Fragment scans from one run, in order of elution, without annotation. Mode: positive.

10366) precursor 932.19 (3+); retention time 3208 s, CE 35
1997.58  84% | 1996.53  35% | 1994.27  58% | 1992.48  26% | 1990.84  62% | 1989.71  17% | 1987.83  55% | 1982.23  27% | 1979.91  19% | 1976.03  13% |
1972.11  35% | 1969.78  20% | 1962.00  63% | 1955.42  21% | 1952.36  11% | 1947.21  21% | 1926.92  17% | 1901.27  17% | 1882.13  17% | 1866.88  11% |
1845.83  14% | 1700.72  12% | 1334.51  17% | 1282.83  72% | 1177.62  73% | 1151.74  31% | 1094.72  11% | 1027.13  61% | 898.64  25% | 893.15  100% |
850.92  21% | 822.32  38% | 765.79  11% | 742.45  15% | 731.07  10% | 547.90  18%

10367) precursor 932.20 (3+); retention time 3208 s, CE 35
1998.71  29% | 1991.01  28% | 1987.69  7% | 1986.28  8% | 1985.68  10% | 1983.79  19% | 1982.53  23% | 1981.53  30% | 1980.63  7% | 1973.52  6% |
1965.72  16% | 1954.79  13% | 1943.72  8% | 1911.72  6% | 1890.85  8% | 1643.76  6% | 1334.60  12% | 1283.02  75% | 1177.87  60% | 1151.74  16% |
1095.72  5% | 1094.73  12% | 1077.62  7% | 1027.32  57% | 898.73  12% | 893.33  100% | 855.53  12% | 850.86  16% | 822.42  26% | 766.54  6% |
765.84  8% | 742.38  13% | 730.93  9% | 632.84  7% | 576.42  6% | 547.93  6%

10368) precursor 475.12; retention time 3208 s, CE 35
271.11  100%

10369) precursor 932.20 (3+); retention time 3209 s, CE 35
1998.80  53% | 1998.02  23% | 1996.09  31% | 1992.14  14% | 1989.33  83% | 1987.70  100% | 1986.73  60% | 1981.88  15% | 1980.09  9% | 1973.38  36% |
1971.13  25% | 1969.18  9% | 1967.98  11% | 1966.60  7% | 1964.56  57% | 1963.60  20% | 1961.04  9% | 1954.83  7% | 1945.67  16% | 1938.40  28% |
1935.19  8% | 1929.12  7% | 1923.20  71% | 1919.74  16% | 1903.07  7% | 1841.35  9% | 1334.74  8% | 1282.73  44% | 1177.64  23% | 1074.70  8% |
1027.13  26% | 898.79  10% | 893.11  38% | 855.44  12% | 850.91  8% | 822.43  15%

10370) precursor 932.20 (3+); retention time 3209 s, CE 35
1995.77  45% | 1981.59  11% | 1973.62  8% | 1972.36  7% | 1963.20  45% | 1941.44  7% | 1935.92  19% | 1930.05  4% | 1899.23  8% | 1897.62  18% |
1825.12  12% | 1644.78  6% | 1334.66  8% | 1283.88  17% | 1283.08  78% | 1178.37  50% | 1177.57  13% | 1151.72  22% | 1095.84  6% | 1094.72  10% |
1055.70  5% | 1027.45  62% | 949.03  10% | 914.46  5% | 898.65  17% | 893.45  100% | 855.71  18% | 851.61  5% | 850.97  14% | 822.60  20% |
766.17  13% | 742.43  12% | 730.90  11% | 633.07  8% | 576.86  5% | 548.55  5%

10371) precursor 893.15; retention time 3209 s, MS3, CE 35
864.54  25% | 855.60  100% | 851.51  2% | 850.87  30% | 829.46  12% | 826.12  39% | 822.40  97% | 820.26  10% | 818.02  53% | 813.36  15% |
808.46  32% | 787.17  18% | 783.82  19% | 768.93  18% | 768.31  21% | 766.25  10% | 736.80  35% | 690.45  16% | 688.70  3% | 672.45  8% |
625.65  13% | 603.95  5% | 601.97  3% | 558.98  22% | 512.16  8% | 503.93  16% | 302.30  8%

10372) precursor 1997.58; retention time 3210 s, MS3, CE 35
1995.61  100% | 1994.41  6% | 1993.21  7% | 1989.70  5% | 1988.49  3% | 1987.45  18% | 1984.62  38% | 1980.95  6% | 1976.81  12% | 1974.45  3% |
1970.47  23% | 1967.69  8% | 1965.18  6% | 1964.54  5% | 1963.12  4% | 1961.20  3% | 1960.35  21% | 1958.01  17% | 1956.91  4% | 1954.29  8% |
1950.26  14% | 1947.80  20% | 1943.37  3% | 1940.55  10% | 1933.30  3% | 1932.18  34% | 1927.11  5% | 1924.90  4% | 1918.16  12% | 1911.53  10% |
1907.93  2% | 1896.60  4% | 1891.95  4% | 1862.73  5% | 1838.80  6% | 1830.97  9%

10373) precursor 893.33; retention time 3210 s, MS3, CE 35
874.02  18% | 865.03  14% | 859.08  3% | 857.99  17% | 855.54  100% | 851.54  23% | 843.30  10% | 826.67  10% | 822.76  61% | 820.82  6% |
801.25  12% | 795.16  3% | 781.52  37% | 766.56  13% | 765.82  48% | 688.36  25% | 672.71  41% | 668.86  8% | 649.31  4% | 640.92  6% |
626.88  16% | 625.13  11% | 617.56  8% | 610.53  8% | 597.70  4% | 583.22  6% | 560.83  34% | 555.63  26% | 518.57  42% | 512.43  4% |
496.29  36% | 494.41  14% | 493.71  5%

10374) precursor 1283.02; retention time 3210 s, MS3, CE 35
1261.40  47% | 1259.86  100% | 1230.77  90% | 1227.14  27% | 1226.42  40% | 1217.81  24% | 1203.60  54% | 1201.18  31% | 1189.51  18% | 1184.76  59% |
1154.28  45% | 1137.86  66% | 1136.97  38% | 1128.00  33% | 1124.68  19% | 1114.76  18% | 1111.45  25% | 1077.93  19% | 1074.26  19% | 1063.69  17% |
1052.71  29% | 1021.02  58% | 1016.45  56% | 1009.49  24% | 1006.96  26% | 1004.45  28% | 1002.15  28% | 968.28  45% | 915.79  26% | 864.88  19% |
820.35  26% | 756.40  19% | 670.55  41% | 643.34  22% | 572.42  26% | 541.43  23%

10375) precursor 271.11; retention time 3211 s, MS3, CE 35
271.04  12% | 253.15  35% | 243.00  47% | 228.99  9% | 227.28  2% | 225.06  13% | 215.14  100% | 202.96  4% | 201.23  5% | 197.18  6% |
187.01  5% | 159.02  13% | 152.89  54% | 148.97  30% | 144.93  8%

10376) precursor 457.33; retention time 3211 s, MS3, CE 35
439.18  100% | 421.34  84% | 379.16  66% | 337.12  71% | 295.23  10% | 178.65  43%

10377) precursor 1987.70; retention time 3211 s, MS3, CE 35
1987.31  14% | 1985.76  3% | 1984.53  100% | 1980.89  8% | 1980.10  30% | 1979.10  38% | 1975.59  5% | 1973.84  18% | 1969.53  4% | 1963.97  43% |
1961.14  5% | 1951.28  8% | 1950.56  9% | 1949.82  3% | 1949.10  23% | 1945.21  7% | 1942.33  14% | 1941.13  28% | 1939.96  3% | 1939.19  3% |
1936.35  29% | 1932.47  34% | 1929.69  5% | 1928.53  42% | 1920.68  13% | 1915.31  18% | 1906.36  9% | 1904.80  12% | 1902.73  15% | 1901.93  3% |
1896.27  3% | 1867.42  3% | 1861.00  3% | 1857.32  4% | 1797.16  4% | 1789.37  2%

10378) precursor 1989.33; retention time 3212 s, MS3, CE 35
1987.72  2% | 1986.94  2% | 1982.66  3% | 1980.37  42% | 1979.21  91% | 1974.89  3% | 1970.82  18% | 1969.08  36% | 1967.59  100% | 1966.54  3% |
1965.76  5% | 1959.94  3% | 1953.26  37% | 1951.08  10% | 1947.35  12% | 1945.80  34% | 1944.64  4% | 1943.34  5% | 1941.57  3% | 1940.41  4% |
1939.25  24% | 1937.59  23% | 1920.60  7% | 1916.36  2% | 1911.03  5% | 1910.25  5% | 1902.14  4% | 1898.96  4% | 1898.27  3% | 1869.86  11% |
1863.99  10% | 1852.17  3% | 1790.80  4%

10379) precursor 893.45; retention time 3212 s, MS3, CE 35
864.37  21% | 855.69  100% | 851.16  68% | 849.22  29% | 842.51  10% | 838.88  6% | 836.39  5% | 830.30  7% | 826.40  14% | 822.82  5% |
822.10  14% | 817.97  43% | 800.98  23% | 786.14  22% | 782.49  3% | 781.70  7% | 779.60  6% | 714.98  9% | 705.11  15% | 704.17  11% |
688.58  4% | 683.48  8% | 672.61  14% | 668.09  9% | 626.57  3% | 625.62  6% | 559.36  15%

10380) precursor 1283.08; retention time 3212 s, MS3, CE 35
1268.60  54% | 1265.36  74% | 1261.38  64% | 1245.98  23% | 1234.05  26% | 1226.58  100% | 1218.70  77% | 1217.81  14% | 1217.20  56% | 1212.82  65% |
1205.72  33% | 1201.14  33% | 1175.54  38% | 1160.26  36% | 1154.26  45% | 1147.12  38% | 1103.53  34% | 1078.53  23% | 1063.66  43% | 1035.87  17% |
1034.60  31% | 1027.23  33% | 992.83  42% | 959.96  59% | 926.65  59% | 921.68  70% | 890.73  36% | 882.44  27% | 865.36  59% | 862.14  29% |
665.44  23% | 640.41  35% | 580.82  44% | 557.62  21% | 410.23  18% | 361.31  40%

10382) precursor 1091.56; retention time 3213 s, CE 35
1073.66  100% | 1027.32  16% | 1025.42  6% | 1024.25  23% | 983.38  14% | 928.60  9% | 926.65  9% | 843.65  10% | 767.17  25% | 764.63  10% |
713.40  6% | 611.62  6% | 457.20  8% | 423.42  4% | 377.72  9% | 350.88  7%

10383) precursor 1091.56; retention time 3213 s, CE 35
1035.35  42% | 975.83  42% | 950.04  64% | 929.46  100% | 583.41  55% | 581.63  78% | 423.38  29% | 372.67  18% | 358.30  23% | 320.46  15%

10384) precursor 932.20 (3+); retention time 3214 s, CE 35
1999.94  69% | 1999.33  16% | 1996.33  14% | 1995.35  26% | 1993.62  43% | 1992.99  100% | 1991.36  14% | 1989.78  27% | 1989.07  17% | 1988.37  44% |
1983.93  80% | 1980.40  15% | 1970.69  29% | 1968.53  12% | 1964.03  26% | 1958.32  82% | 1955.17  21% | 1946.81  18% | 1933.39  13% | 1924.86  39% |
1917.51  13% | 1914.76  25% | 1894.23  19% | 1870.94  25% | 1814.96  14% | 1282.80  64% | 1177.75  34% | 1151.80  12% | 1094.85  12% | 1075.23  13% |
1027.10  44% | 898.70  12% | 893.14  46% | 889.87  18% | 884.41  13% | 822.43  14%

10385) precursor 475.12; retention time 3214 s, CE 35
272.11  48% | 271.10  100%

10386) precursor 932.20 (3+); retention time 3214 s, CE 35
1997.48  10% | 1994.78  9% | 1993.07  18% | 1990.20  23% | 1988.57  28% | 1983.27  46% | 1982.34  11% | 1980.68  80% | 1965.09  22% | 1963.55  26% |
1960.44  20% | 1957.29  23% | 1951.78  11% | 1910.38  14% | 1902.44  11% | 1826.54  10% | 1335.65  8% | 1283.75  85% | 1179.26  9% | 1178.49  60% |
1152.85  9% | 1151.84  11% | 1095.77  14% | 1094.62  9% | 1056.59  11% | 1027.71  33% | 899.71  8% | 898.63  8% | 893.85  100% | 856.21  13% |
851.73  19% | 822.67  12% | 766.78  8% | 766.05  9% | 742.55  9% | 576.58  9%

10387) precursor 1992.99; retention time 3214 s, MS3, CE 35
1992.94  100% | 1988.13  92% | 1986.86  6% | 1983.45  5% | 1981.51  17% | 1980.08  10% | 1978.76  67% | 1971.14  7% | 1969.69  13% | 1961.77  31% |
1957.47  15% | 1956.06  10% | 1953.03  8% | 1949.80  13% | 1946.30  45% | 1944.35  69% | 1938.62  5% | 1936.88  12% | 1934.19  73% | 1928.38  62% |
1925.43  4% | 1913.04  14% | 1909.37  9% | 1905.59  5% | 1904.10  8% | 1893.39  64% | 1885.15  5% | 1878.92  13% | 1876.65  5% | 1864.04  16% |
1857.42  8% | 1850.86  6% | 1846.51  19% | 1826.58  22% | 1815.16  5% | 1743.43  8%

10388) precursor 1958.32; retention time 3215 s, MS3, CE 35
1954.02  22% | 1952.49  35% | 1950.23  100% | 1948.81  9% | 1946.84  26% | 1945.71  3% | 1944.37  8% | 1938.59  20% | 1930.45  2% | 1928.01  6% |
1924.13  24% | 1923.47  4% | 1922.45  3% | 1918.29  2% | 1910.73  9% | 1896.33  2% | 1894.19  38% | 1889.65  8% | 1883.60  4% | 1882.91  4% |
1870.26  3% | 1850.86  7% | 1820.24  3% | 1799.09  3% | 1781.54  5% | 1751.90  3%

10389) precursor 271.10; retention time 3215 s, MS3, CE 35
271.22  4% | 254.10  22% | 253.10  21% | 244.11  17% | 243.02  31% | 230.15  5% | 225.99  3% | 225.12  8% | 216.15  42% | 215.10  100% |
203.13  3% | 198.13  3% | 197.14  12% | 187.94  3% | 186.95  8% | 169.11  3% | 160.05  3% | 159.03  13% | 153.94  14% | 152.94  52% |
149.87  15% | 149.00  25% | 145.12  6% | 133.87  5% | 133.05  4%

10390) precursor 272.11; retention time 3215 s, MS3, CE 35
254.04  30% | 244.15  60% | 243.50  17% | 230.07  6% | 228.13  2% | 226.08  14% | 225.08  5% | 216.11  100% | 215.10  11% | 204.23  8% |
202.10  3% | 200.07  3% | 198.31  5% | 188.24  9% | 170.46  2% | 160.07  20% | 159.08  4% | 154.04  33% | 152.93  48% | 149.92  25% |
149.04  14% | 146.04  12% | 144.95  9% | 134.10  5% | 122.05  3% | 90.90  2%

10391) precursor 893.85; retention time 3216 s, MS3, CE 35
865.67  7% | 856.11  93% | 851.27  18% | 848.98  9% | 847.54  6% | 846.68  100% | 844.54  3% | 823.63  35% | 822.23  2% | 812.26  12% |
803.31  12% | 791.48  6% | 782.73  10% | 758.31  6% | 717.01  29% | 674.85  12% | 668.45  23% | 666.87  18% | 652.51  16% | 626.32  31% |
597.40  11% | 569.50  8% | 567.28  4% | 540.29  22% | 512.46  34% | 504.59  23% | 392.88  8% | 324.14  3%

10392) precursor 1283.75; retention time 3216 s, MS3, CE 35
1257.53  30% | 1251.26  49% | 1237.26  50% | 1230.69  38% | 1226.85  44% | 1221.36  54% | 1218.50  54% | 1207.30  45% | 1198.10  44% | 1185.22  89% |
1178.69  100% | 1177.58  55% | 1156.91  94% | 1155.46  66% | 1137.71  70% | 1121.60  42% | 1113.23  59% | 1100.29  85% | 1078.49  40% | 1077.71  37% |
1073.66  45% | 1048.46  35% | 1034.77  41% | 1022.53  65% | 1010.15  39% | 1008.05  43% | 984.64  29% | 983.38  32% | 977.77  61% | 942.51  52% |
933.97  76% | 884.45  37% | 845.06  63% | 712.82  45% | 467.63  37% | 433.31  34%

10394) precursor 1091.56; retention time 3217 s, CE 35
1073.56  22% | 1063.66  21% | 1006.26  16% | 968.27  58% | 932.65  48% | 904.17  50% | 778.94  37% | 680.81  40% | 625.72  50% | 624.85  55% |
599.43  28% | 579.57  68% | 397.57  7% | 371.84  31% | 366.84  17% | 299.25  100%

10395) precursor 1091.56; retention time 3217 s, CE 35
1077.61  52% | 1063.60  46% | 1057.19  25% | 1044.46  7% | 1013.96  100% | 916.64  26% | 894.82  8% | 889.24  55% | 862.70  26% | 755.45  3% |
599.47  13% | 523.18  9% | 498.08  3%

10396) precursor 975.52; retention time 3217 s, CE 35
963.41  11% | 957.18  27% | 913.49  7% | 908.90  11% | 885.26  5% | 784.59  38% | 771.27  100% | 769.90  2% | 763.85  22% | 733.40  22% |
638.54  59% | 632.99  9% | 615.54  26% | 597.48  4% | 585.49  26% | 574.20  28% | 551.83  39% | 457.25  5% | 445.06  11% | 439.50  13% |
320.60  15%

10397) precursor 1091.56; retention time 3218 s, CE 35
1035.83  100% | 1017.68  10% | 1001.38  32% | 952.92  33% | 951.74  49% | 642.08  50% | 482.50  28% | 423.73  62%

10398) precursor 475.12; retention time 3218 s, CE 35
272.07  60% | 271.11  100%

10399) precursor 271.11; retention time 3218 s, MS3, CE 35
271.16  7% | 254.16  24% | 253.20  35% | 244.18  26% | 243.15  71% | 230.08  5% | 229.07  10% | 228.19  3% | 226.08  7% | 225.24  32% |
216.10  52% | 215.13  100% | 204.13  3% | 202.90  4% | 202.01  4% | 197.07  3% | 188.00  9% | 187.21  21% | 183.16  7% | 181.07  3% |
173.83  3% | 173.20  3% | 159.98  2% | 159.02  4% | 154.02  23% | 152.99  89% | 150.08  8% | 148.91  46% | 145.03  10% | 132.92  4% |
117.12  2%

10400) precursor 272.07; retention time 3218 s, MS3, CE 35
271.93  3% | 254.16  24% | 244.12  64% | 243.22  11% | 230.12  5% | 228.32  10% | 226.26  5% | 215.91  100% | 204.15  7% | 202.04  2% |
198.42  11% | 187.98  11% | 182.04  4% | 166.09  6% | 165.00  4% | 159.92  9% | 159.04  15% | 154.13  5% | 153.14  21% | 149.94  28% |
148.96  13% | 121.90  7% | 63.24  2%

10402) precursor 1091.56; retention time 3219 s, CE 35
1062.67  45% | 929.60  11% | 433.84  14% | 393.12  100%

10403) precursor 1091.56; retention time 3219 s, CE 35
896.57  31% | 748.96  82% | 581.87  44% | 555.80  29% | 483.25  100% | 450.23  28% | 444.38  21% | 428.14  21% | 423.44  51% | 411.26  16% |
337.07  15%

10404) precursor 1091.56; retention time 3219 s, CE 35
1076.96  34% | 1042.63  100% | 961.98  28% | 931.19  17% | 889.63  8% | 888.75  12% | 742.71  8% | 305.73  16%

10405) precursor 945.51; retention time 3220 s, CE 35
930.53  7% | 923.41  8% | 915.81  7% | 914.97  9% | 906.26  100% | 896.31  13% | 869.68  12% | 869.07  12% | 868.25  21% | 865.96  59% |
846.37  6% | 843.21  6% | 818.47  7% | 815.69  7% | 808.70  24% | 785.61  14% | 776.08  10% | 772.51  7% | 747.54  21% | 733.01  18% |
729.60  6% | 711.34  11% | 689.64  19% | 687.54  16% | 615.19  47% | 597.22  24% | 588.89  8% | 571.27  22% | 553.61  9% | 535.33  10% |
492.26  10% | 457.15  15% | 439.04  16% | 421.42  27% | 403.44  16% | 289.19  7%

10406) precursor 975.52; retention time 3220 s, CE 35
963.29  83% | 959.80  33% | 957.57  37% | 953.23  84% | 951.31  14% | 949.62  33% | 948.86  16% | 913.02  10% | 890.76  100% | 861.62  8% |
857.45  26% | 852.49  21% | 813.59  31% | 775.15  62% | 771.03  26% | 770.24  10% | 633.08  18% | 632.42  18% | 615.25  69% | 579.22  12% |
457.28  12% | 439.19  47% | 413.17  8% | 353.43  7% | 327.22  20% | 309.51  23%

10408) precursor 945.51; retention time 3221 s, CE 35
927.37  21% | 925.32  32% | 913.39  51% | 908.32  9% | 906.60  21% | 903.40  5% | 882.56  21% | 881.95  19% | 879.50  6% | 871.36  11% |
868.60  36% | 859.27  25% | 765.37  16% | 747.36  7% | 721.99  11% | 711.35  24% | 706.90  16% | 687.45  14% | 680.59  4% | 633.41  16% |
632.41  5% | 624.62  8% | 615.39  100% | 614.13  11% | 597.74  14% | 597.08  48% | 583.50  13% | 557.55  7% | 553.65  9% | 523.89  5% |
513.33  17% | 457.64  28% | 457.00  14% | 439.29  52% | 421.33  6% | 290.80  8%

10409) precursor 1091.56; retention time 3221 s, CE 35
1075.66  20% | 1074.05  100% | 1068.62  8% | 1057.02  24% | 1049.56  60% | 1042.92  58% | 1041.04  24% | 1039.82  20% | 1035.57  13% | 989.59  30% |
974.44  38% | 973.32  42% | 946.21  26% | 917.54  92% | 889.43  38% | 853.07  21% | 847.08  90% | 797.44  15% | 751.14  65% | 750.31  62% |
737.04  47% | 685.83  28% | 622.38  34% | 601.46  32% | 484.28  22%

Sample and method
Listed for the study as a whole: food metagenome, blank sample
Instrument: LTQ-FT (Thermo Fisher Scientific)
Sample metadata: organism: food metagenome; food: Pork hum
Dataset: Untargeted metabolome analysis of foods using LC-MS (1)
